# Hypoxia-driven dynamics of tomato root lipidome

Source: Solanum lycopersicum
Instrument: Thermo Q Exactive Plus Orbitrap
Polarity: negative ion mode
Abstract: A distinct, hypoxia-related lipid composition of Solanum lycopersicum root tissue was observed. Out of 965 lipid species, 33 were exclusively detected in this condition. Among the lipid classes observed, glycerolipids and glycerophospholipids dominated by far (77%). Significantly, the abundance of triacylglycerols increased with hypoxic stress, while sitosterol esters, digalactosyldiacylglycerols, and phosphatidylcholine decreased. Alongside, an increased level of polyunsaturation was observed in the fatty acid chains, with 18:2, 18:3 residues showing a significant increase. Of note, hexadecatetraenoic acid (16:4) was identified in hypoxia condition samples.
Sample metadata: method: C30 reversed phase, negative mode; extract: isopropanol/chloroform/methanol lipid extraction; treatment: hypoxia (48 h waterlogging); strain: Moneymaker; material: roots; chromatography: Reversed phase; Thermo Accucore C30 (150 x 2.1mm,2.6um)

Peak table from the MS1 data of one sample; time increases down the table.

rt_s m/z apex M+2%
56 155.0340 8.1e4 -
57 213.0148 3.2e5 -
57 112.9883 3.1e5 -
57 379.1253 2.2e5 -
57 249.0616 1.9e5 -
57 248.0928 1.7e5 -
57 202.8916 1.7e5 -
57 128.9533 1.0e5 -
57 199.0605 1.0e5 -
57 173.0446 7.4e4 -
59 167.0341 4.6e5 -
59 177.0185 4.3e5 -
59 287.0022 3.8e5 -
59 203.0919 3.6e5 -
59 231.0871 3.4e5 -
59 265.1196 3.3e5 -
59 130.9430 3.1e5 -
59 196.0245 3.0e5 -
59 189.0761 2.8e5 -
59 193.0499 2.8e5 -
59 279.1351 2.8e5 -
59 201.0762 2.6e5 -
59 261.9143 2.4e5 -
59 301.0719 2.4e5 -
59 157.0108 2.2e5 -
59 415.1976 2.1e5 -
59 521.1245 1.8e5 -
59 225.0612 1.8e5 -
59 268.0594 1.7e5 -
59 183.0655 1.6e5 -
59 241.0719 1.5e5 -
59 291.1353 1.5e5 -
59 465.1983 1.5e5 -
59 260.9163 1.4e5 -
59 159.0289 1.4e5 -
59 463.1826 1.3e5 -
59 431.1925 1.3e5 -
59 278.0883 1.2e5 -
59 153.0183 1.2e5 -
59 211.0607 1.2e5 -
